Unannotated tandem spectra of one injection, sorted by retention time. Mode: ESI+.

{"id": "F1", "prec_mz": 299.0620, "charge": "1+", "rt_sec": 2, "msms": [[66.079,10],[73.047,17],[91.058,15],[167.146,9],[227.041,16],[268.996,35],[285.029,100],[299.062,30]]}

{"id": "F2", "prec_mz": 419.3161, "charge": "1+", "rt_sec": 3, "msms": [[57.071,52],[71.086,100],[85.102,44],[115.951,4],[149.024,82],[167.035,6],[224.273,13]]}

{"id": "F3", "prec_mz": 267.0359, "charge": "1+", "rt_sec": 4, "msms": [[73.048,57],[91.058,100],[211.028,8],[221.972,18],[227.022,9],[229.003,29],[252.984,21],[265.020,16],[267.034,9]]}

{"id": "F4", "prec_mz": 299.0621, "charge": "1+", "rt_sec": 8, "msms": [[91.058,18],[94.014,11],[98.095,11],[220.234,56],[268.998,40],[283.050,18],[285.029,100],[299.061,33]]}

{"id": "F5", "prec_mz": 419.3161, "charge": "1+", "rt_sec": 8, "msms": [[57.071,54],[71.086,100],[85.102,48],[149.024,88],[224.258,13],[327.319,5],[392.196,6]]}

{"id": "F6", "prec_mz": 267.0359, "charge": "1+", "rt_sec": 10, "msms": [[73.048,60],[91.058,100],[220.879,29],[227.020,7],[229.001,29],[247.011,10],[252.984,23],[265.021,12],[267.032,14]]}

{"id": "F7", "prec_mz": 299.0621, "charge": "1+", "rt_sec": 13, "msms": [[73.048,20],[91.058,34],[220.179,62],[227.040,13],[268.997,33],[283.050,19],[284.338,11],[285.028,100],[285.317,12],[299.061,37]]}

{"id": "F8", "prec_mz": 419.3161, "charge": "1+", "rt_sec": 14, "msms": [[57.071,50],[68.072,4],[71.086,100],[85.102,50],[149.024,74],[303.340,5]]}

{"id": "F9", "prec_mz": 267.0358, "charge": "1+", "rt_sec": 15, "msms": [[73.048,49],[84.914,5],[91.058,100],[108.969,6],[121.980,6],[222.931,16],[227.024,10],[229.002,28],[247.013,7],[251.003,8],[252.985,22],[265.020,13],[267.036,19]]}

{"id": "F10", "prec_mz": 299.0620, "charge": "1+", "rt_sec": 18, "msms": [[79.910,11],[91.058,34],[117.895,11],[220.226,46],[268.996,43],[285.028,100],[296.817,13],[299.062,38]]}

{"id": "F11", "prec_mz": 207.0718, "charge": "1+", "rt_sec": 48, "msms": [[58.894,5],[61.090,5],[103.024,17],[115.025,7],[121.035,11],[133.035,100],[151.046,59],[156.050,11],[159.051,47],[171.051,7],[177.061,26],[207.072,93]]}

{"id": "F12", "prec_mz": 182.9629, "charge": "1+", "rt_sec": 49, "msms": [[104.020,5],[113.964,4],[116.967,8],[116.989,9],[131.975,7],[134.999,53],[140.983,6],[144.984,5],[153.010,44],[158.976,4],[160.082,11],[162.994,100],[172.979,7],[178.093,3]]}

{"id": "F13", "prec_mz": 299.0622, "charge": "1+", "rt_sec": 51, "msms": [[94.996,4],[116.001,4],[266.999,5],[277.293,4],[283.030,19],[285.031,6],[299.062,100]]}

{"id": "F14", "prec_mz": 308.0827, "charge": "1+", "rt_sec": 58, "msms": [[76.022,13],[76.040,16],[84.045,100],[85.048,13],[109.052,5],[130.050,47],[131.045,9],[131.054,6],[162.022,9],[177.033,12],[179.029,6],[179.049,8],[231.044,13],[232.047,7]]}

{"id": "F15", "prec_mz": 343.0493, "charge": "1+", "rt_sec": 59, "msms": [[62.982,4],[70.066,10],[125.108,4],[174.014,5],[195.996,24],[214.007,100],[223.991,5],[307.030,5],[325.036,8],[343.049,35]]}

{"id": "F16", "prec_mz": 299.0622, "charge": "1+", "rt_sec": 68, "msms": [[91.058,7],[124.037,14],[152.032,47],[170.043,85],[219.259,24],[231.748,4],[267.000,6],[268.999,5],[281.047,7],[281.078,8],[282.059,11],[283.030,29],[285.028,9],[299.061,100]]}

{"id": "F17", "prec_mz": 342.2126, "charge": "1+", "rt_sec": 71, "msms": [[57.071,11],[74.097,100],[91.058,3]]}

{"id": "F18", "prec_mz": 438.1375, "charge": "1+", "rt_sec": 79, "msms": [[59.013,5],[217.084,43],[217.914,37],[217.940,7],[245.078,59],[263.059,9],[263.089,100],[291.083,17],[303.330,12],[356.110,7],[402.116,9]]}

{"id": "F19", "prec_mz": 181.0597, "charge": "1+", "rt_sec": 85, "msms": [[152.057,92],[153.065,21],[181.060,100]]}

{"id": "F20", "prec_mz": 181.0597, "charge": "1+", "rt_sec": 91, "msms": [[115.970,3],[135.100,5],[138.986,3],[152.057,85],[153.065,20],[181.060,100]]}

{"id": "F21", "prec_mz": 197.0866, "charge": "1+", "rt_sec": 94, "msms": [[116.966,3],[142.981,3],[156.998,3],[166.068,6],[181.060,13],[182.063,84],[197.087,100]]}

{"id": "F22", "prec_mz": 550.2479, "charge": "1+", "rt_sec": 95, "msms": [[164.068,15],[166.084,11],[177.032,6],[208.094,21],[224.813,10],[259.078,24],[282.131,31],[291.104,13],[444.184,10],[518.220,66],[550.247,100]]}

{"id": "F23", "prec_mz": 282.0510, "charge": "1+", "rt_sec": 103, "msms": [[58.969,5],[73.048,26],[73.051,5],[74.051,6],[91.058,43],[91.064,7],[219.916,16],[219.942,11],[226.043,8],[266.020,9],[266.998,8],[267.999,100],[269.977,6],[282.053,30]]}

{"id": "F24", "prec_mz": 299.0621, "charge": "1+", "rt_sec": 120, "msms": [[61.011,12],[75.027,5],[91.058,4],[136.062,71],[137.067,46],[221.899,5],[221.923,5],[256.900,3],[266.997,7],[268.995,4],[281.053,6],[283.030,23],[285.029,6],[299.062,100]]}

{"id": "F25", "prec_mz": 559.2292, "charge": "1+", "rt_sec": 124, "msms": [[73.884,7],[138.125,7],[140.002,8],[158.013,9],[186.007,14],[204.018,23],[271.098,18],[272.079,17],[299.091,52],[303.329,10],[317.103,100],[340.116,14],[465.411,7],[481.329,8]]}

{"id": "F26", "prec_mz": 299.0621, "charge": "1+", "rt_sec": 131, "msms": [[91.058,6],[140.002,14],[158.013,21],[176.023,8],[186.007,13],[204.018,17],[220.260,13],[222.029,6],[271.097,10],[272.079,12],[281.053,6],[283.030,20],[285.028,9],[299.062,100]]}

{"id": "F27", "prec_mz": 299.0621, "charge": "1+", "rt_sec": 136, "msms": [[91.057,4],[140.002,4],[158.013,6],[186.006,3],[204.019,9],[220.255,9],[220.277,4],[267.000,6],[268.997,3],[271.096,3],[281.052,7],[283.030,22],[285.029,6],[299.062,100]]}

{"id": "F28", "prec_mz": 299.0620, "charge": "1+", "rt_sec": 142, "msms": [[56.965,6],[140.002,12],[158.013,23],[176.023,5],[186.007,9],[204.018,21],[267.000,6],[271.098,12],[272.080,10],[281.052,6],[283.031,23],[285.028,8],[289.107,6],[299.062,100]]}

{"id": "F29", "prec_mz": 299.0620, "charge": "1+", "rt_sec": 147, "msms": [[91.058,6],[140.002,12],[158.013,13],[176.024,6],[186.008,11],[204.018,16],[220.272,9],[266.999,7],[271.097,8],[272.081,9],[281.052,8],[283.030,26],[285.029,7],[299.062,100]]}

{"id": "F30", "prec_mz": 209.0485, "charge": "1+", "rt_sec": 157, "msms": [[58.950,19],[91.981,15],[121.845,16],[135.023,60],[153.034,29],[173.039,19],[185.928,31],[203.939,100]]}

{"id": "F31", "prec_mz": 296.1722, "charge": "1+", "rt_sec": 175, "msms": [[57.071,11],[74.097,100],[166.049,4],[223.083,14]]}

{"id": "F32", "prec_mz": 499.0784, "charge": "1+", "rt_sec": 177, "msms": [[89.116,6],[136.076,8],[198.088,21],[218.139,43],[263.232,5],[295.013,100],[297.026,5],[303.319,8],[304.247,7],[320.008,15],[339.671,5],[456.073,6],[499.077,28]]}

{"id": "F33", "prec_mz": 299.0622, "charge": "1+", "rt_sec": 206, "msms": [[89.090,3],[91.058,3],[187.039,3],[192.841,3],[218.198,5],[218.224,18],[266.999,6],[281.051,5],[283.030,20],[284.033,4],[285.031,9],[299.062,100]]}

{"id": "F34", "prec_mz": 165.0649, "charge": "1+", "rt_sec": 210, "msms": [[82.934,2],[82.943,3],[89.924,2],[116.966,4],[118.964,5],[123.044,4],[141.968,13],[141.982,12],[165.065,100]]}

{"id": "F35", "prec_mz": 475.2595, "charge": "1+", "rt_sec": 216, "msms": [[61.012,3],[84.081,36],[132.084,100],[273.162,5],[303.336,6]]}

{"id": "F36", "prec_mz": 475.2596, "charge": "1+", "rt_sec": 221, "msms": [[84.081,35],[132.084,100],[218.178,6],[218.204,11],[245.169,4],[273.162,4],[303.325,5],[360.196,3]]}

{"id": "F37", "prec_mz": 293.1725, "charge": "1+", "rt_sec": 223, "msms": [[57.071,10],[74.097,100],[220.083,31],[224.804,4]]}

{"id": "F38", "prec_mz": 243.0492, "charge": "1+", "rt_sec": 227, "msms": [[99.165,5],[217.711,32],[217.738,21],[217.766,6],[243.047,100]]}

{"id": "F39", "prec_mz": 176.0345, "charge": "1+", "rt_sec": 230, "msms": [[56.966,11],[139.017,11],[148.021,97],[157.027,100]]}

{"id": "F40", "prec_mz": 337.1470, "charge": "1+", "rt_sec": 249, "msms": [[84.045,25],[85.048,9],[145.085,9],[146.060,22],[147.064,37],[148.067,19],[149.069,10],[160.096,14],[188.071,37],[189.074,100],[190.077,69],[191.079,68],[218.998,11],[226.105,10]]}

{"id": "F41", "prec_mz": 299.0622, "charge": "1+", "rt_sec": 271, "msms": [[68.968,4],[189.046,4],[220.251,15],[281.052,9],[283.031,19],[285.028,11],[299.062,100]]}

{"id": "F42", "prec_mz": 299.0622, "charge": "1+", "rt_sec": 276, "msms": [[72.044,4],[91.058,6],[200.177,4],[214.176,4],[220.266,20],[266.998,7],[281.052,6],[283.030,22],[285.030,4],[299.062,100]]}

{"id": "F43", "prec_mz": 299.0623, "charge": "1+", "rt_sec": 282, "msms": [[61.060,4],[220.271,14],[267.000,6],[283.029,15],[285.027,9],[299.062,100]]}

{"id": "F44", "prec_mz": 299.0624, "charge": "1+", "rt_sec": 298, "msms": [[77.028,5],[113.904,4],[135.064,5],[199.184,5],[220.266,17],[283.030,27],[285.030,12],[299.062,100]]}

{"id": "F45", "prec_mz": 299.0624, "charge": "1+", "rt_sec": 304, "msms": [[91.058,8],[220.261,22],[266.995,6],[283.031,18],[285.031,6],[299.062,100]]}

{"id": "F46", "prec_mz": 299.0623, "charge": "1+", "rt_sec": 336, "msms": [[51.006,4],[69.993,4],[91.058,7],[196.834,4],[220.257,21],[266.998,5],[281.052,7],[283.029,15],[285.029,6],[299.062,100]]}

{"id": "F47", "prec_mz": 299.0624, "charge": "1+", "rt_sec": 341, "msms": [[66.954,4],[122.072,4],[220.240,8],[220.265,8],[266.998,5],[283.030,19],[285.030,7],[299.062,100]]}

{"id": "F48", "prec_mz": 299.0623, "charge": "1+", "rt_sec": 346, "msms": [[220.255,29],[281.856,7],[283.031,21],[285.030,9],[299.062,100]]}

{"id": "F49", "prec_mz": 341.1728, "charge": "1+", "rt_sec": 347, "msms": [[57.071,8],[74.097,100],[91.058,4],[109.059,3],[130.090,4],[180.052,6],[208.047,10],[250.108,4],[266.113,4],[268.083,50],[273.001,4]]}

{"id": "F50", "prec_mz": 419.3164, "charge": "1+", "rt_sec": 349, "msms": [[57.071,43],[71.086,100],[73.085,6],[85.102,44],[126.854,7],[149.024,75],[167.086,6],[303.338,7]]}

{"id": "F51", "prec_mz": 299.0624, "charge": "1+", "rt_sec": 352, "msms": [[81.048,4],[91.058,6],[220.245,19],[261.881,5],[281.053,5],[283.032,22],[285.026,9],[299.062,100]]}

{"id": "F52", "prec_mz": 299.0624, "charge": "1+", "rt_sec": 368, "msms": [[91.058,6],[107.003,5],[180.165,4],[220.237,11],[283.030,24],[285.028,5],[299.062,100]]}

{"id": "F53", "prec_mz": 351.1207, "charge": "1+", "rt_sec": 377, "msms": [[246.076,6],[291.062,4],[291.099,100],[351.120,10]]}

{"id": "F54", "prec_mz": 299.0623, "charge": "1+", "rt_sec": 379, "msms": [[70.020,5],[162.819,5],[220.249,23],[283.030,19],[299.062,100]]}

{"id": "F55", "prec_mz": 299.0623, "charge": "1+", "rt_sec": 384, "msms": [[66.073,5],[91.058,5],[165.917,5],[179.986,5],[220.253,21],[281.052,5],[283.030,16],[285.030,6],[299.062,100]]}

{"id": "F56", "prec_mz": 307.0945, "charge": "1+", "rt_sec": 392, "msms": [[154.917,5],[180.052,91],[181.035,18],[208.047,100],[224.779,9],[307.094,73]]}

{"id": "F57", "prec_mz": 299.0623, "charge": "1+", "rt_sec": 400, "msms": [[52.898,5],[133.084,7],[163.193,7],[197.152,7],[259.870,6],[268.997,9],[281.051,10],[283.030,15],[285.028,10],[299.062,100]]}

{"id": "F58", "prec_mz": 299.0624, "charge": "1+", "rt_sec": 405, "msms": [[220.243,24],[281.051,10],[283.030,19],[285.028,11],[299.062,100]]}

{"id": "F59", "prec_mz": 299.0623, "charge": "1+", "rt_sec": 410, "msms": [[59.060,5],[283.030,23],[285.029,8],[299.062,100]]}

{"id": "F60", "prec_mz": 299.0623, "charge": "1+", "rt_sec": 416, "msms": [[106.109,5],[220.247,26],[267.001,8],[283.030,24],[285.028,6],[299.062,100]]}

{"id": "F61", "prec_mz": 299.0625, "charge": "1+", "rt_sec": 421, "msms": [[113.067,5],[220.254,18],[283.030,20],[285.029,8],[299.062,100]]}

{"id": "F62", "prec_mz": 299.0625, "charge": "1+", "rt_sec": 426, "msms": [[143.165,7],[220.244,26],[273.988,6],[281.052,7],[283.031,23],[285.030,6],[299.062,100]]}

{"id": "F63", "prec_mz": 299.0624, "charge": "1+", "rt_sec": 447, "msms": [[58.941,5],[91.058,12],[136.078,6],[170.796,5],[220.227,10],[220.253,20],[283.030,15],[285.029,7],[294.024,6],[299.062,100]]}

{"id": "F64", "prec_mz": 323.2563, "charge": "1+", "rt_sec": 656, "msms": [[58.065,2],[83.893,2],[95.898,2],[102.968,2],[190.209,2],[219.140,13],[265.214,12],[303.336,3],[317.669,2],[323.256,100]]}

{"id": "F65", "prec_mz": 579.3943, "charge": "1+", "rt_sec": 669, "msms": [[145.010,6],[148.902,5],[150.009,6],[224.798,14],[282.128,7],[291.163,36],[309.174,100],[327.184,44],[350.201,8],[360.761,6],[427.096,6],[483.503,6]]}

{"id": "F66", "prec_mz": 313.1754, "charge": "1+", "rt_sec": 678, "msms": [[57.034,5],[57.071,12],[71.086,11],[72.013,5],[95.086,7],[219.915,10],[219.940,18],[303.319,7],[313.176,100]]}

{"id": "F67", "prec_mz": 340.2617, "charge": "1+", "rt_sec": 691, "msms": [[57.071,11],[74.097,100],[92.861,5],[98.985,40],[224.791,12],[292.225,6]]}

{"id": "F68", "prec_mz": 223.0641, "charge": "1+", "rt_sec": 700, "msms": [[62.951,13],[90.971,15],[91.058,32],[120.980,14],[140.125,14],[217.906,41],[217.931,100],[223.063,42]]}

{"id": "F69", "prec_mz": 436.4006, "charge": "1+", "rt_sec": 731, "msms": [[74.097,100],[202.856,7],[218.944,38],[303.327,12],[422.728,6]]}

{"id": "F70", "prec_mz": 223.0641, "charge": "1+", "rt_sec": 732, "msms": [[91.058,92],[182.989,43],[183.998,43],[223.064,100]]}

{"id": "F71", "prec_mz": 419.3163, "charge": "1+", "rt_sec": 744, "msms": [[57.071,49],[60.943,5],[71.086,100],[85.102,43],[89.933,6],[101.877,5],[149.024,76],[245.220,6],[287.908,6],[295.938,6]]}

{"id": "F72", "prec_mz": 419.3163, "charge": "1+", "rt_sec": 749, "msms": [[54.060,6],[57.071,47],[65.970,5],[66.014,5],[71.086,100],[85.102,53],[98.002,6],[129.081,6],[149.024,81],[179.986,7]]}

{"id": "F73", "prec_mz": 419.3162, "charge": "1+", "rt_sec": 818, "msms": [[57.071,54],[71.086,100],[85.102,50],[149.024,91],[222.093,21]]}

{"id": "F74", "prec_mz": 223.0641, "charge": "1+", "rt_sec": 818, "msms": [[52.143,18],[91.058,38],[105.670,18],[113.831,16],[128.593,18],[144.214,17],[173.230,20],[219.400,100],[223.063,34]]}

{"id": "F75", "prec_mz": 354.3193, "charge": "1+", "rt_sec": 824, "msms": [[61.011,60],[62.991,14],[71.086,27],[75.027,34],[77.006,25],[79.022,88],[93.037,72],[95.017,100],[107.053,13],[117.073,50],[131.089,60],[147.084,13],[222.080,13],[313.293,17]]}

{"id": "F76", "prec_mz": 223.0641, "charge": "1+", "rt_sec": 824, "msms": [[73.048,16],[91.058,20],[126.054,12],[217.816,100],[223.064,32]]}

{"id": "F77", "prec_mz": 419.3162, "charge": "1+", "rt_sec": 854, "msms": [[57.071,57],[71.086,93],[85.102,43],[149.024,100],[172.112,6],[303.316,8]]}

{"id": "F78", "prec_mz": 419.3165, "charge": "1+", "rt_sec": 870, "msms": [[57.071,52],[62.950,6],[71.086,100],[85.102,52],[149.024,84],[303.341,8]]}

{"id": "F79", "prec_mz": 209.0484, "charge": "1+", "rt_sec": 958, "msms": [[77.642,64],[108.624,83],[125.816,71],[209.046,100]]}

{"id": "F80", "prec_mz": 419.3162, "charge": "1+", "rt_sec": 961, "msms": [[57.071,46],[61.929,5],[71.086,100],[80.977,5],[85.102,52],[115.894,5],[149.024,84],[216.215,5],[218.279,5],[350.710,6]]}

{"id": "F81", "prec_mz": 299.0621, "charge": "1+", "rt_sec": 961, "msms": [[51.958,4],[73.047,5],[90.047,4],[91.058,6],[145.888,5],[159.095,4],[220.229,16],[267.000,7],[268.998,9],[281.051,9],[283.030,17],[285.029,27],[299.062,100]]}

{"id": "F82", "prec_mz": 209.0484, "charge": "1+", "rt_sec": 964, "msms": [[91.058,30],[125.083,100],[206.020,34],[209.048,97]]}

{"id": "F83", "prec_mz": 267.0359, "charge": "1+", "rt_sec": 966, "msms": [[73.048,52],[91.058,100],[220.879,46],[229.002,25],[252.983,22],[265.020,17],[267.033,23]]}

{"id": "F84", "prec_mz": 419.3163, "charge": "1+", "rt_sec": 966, "msms": [[57.071,50],[63.885,5],[71.086,100],[85.102,44],[124.839,5],[149.024,84],[185.039,5],[303.332,8]]}

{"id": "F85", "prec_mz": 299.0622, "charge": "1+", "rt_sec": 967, "msms": [[55.085,13],[67.963,14],[77.875,13],[80.066,13],[91.058,20],[94.982,13],[95.901,15],[134.825,16],[220.243,65],[253.736,17],[268.997,23],[283.029,21],[285.028,65],[299.062,100]]}

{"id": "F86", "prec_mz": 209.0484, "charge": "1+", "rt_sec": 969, "msms": [[65.995,18],[66.075,20],[66.079,21],[101.894,20],[108.859,20],[125.083,100],[209.049,59]]}

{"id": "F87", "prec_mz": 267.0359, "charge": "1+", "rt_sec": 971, "msms": [[73.047,44],[75.888,10],[91.058,100],[224.761,21],[229.002,36],[248.992,14],[252.983,26],[267.033,21]]}

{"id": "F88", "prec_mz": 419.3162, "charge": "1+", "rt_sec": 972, "msms": [[50.009,5],[57.071,59],[71.086,100],[82.101,5],[85.102,54],[86.112,6],[90.072,6],[129.046,6],[130.058,5],[149.024,87],[303.321,6],[310.892,5]]}

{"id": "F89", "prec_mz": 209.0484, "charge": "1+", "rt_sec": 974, "msms": [[120.129,21],[125.082,100],[209.048,60]]}

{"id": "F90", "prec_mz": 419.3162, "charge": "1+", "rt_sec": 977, "msms": [[57.071,45],[71.086,100],[85.102,50],[149.024,84],[220.908,14],[335.164,6]]}

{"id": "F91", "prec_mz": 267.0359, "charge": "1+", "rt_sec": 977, "msms": [[73.048,76],[91.058,100],[109.047,11],[110.881,11],[129.017,11],[151.907,12],[224.763,17],[224.783,20],[227.023,14],[229.001,30],[252.984,23],[267.032,20]]}

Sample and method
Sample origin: Synechococcus elongatus
Instrument: Q Exactive HF
This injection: genotype: wild type; extract: 20% methanol; treatment: CutA protein flow injection
Dataset: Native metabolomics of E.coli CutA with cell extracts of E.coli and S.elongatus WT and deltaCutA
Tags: CutA, native metabolomics
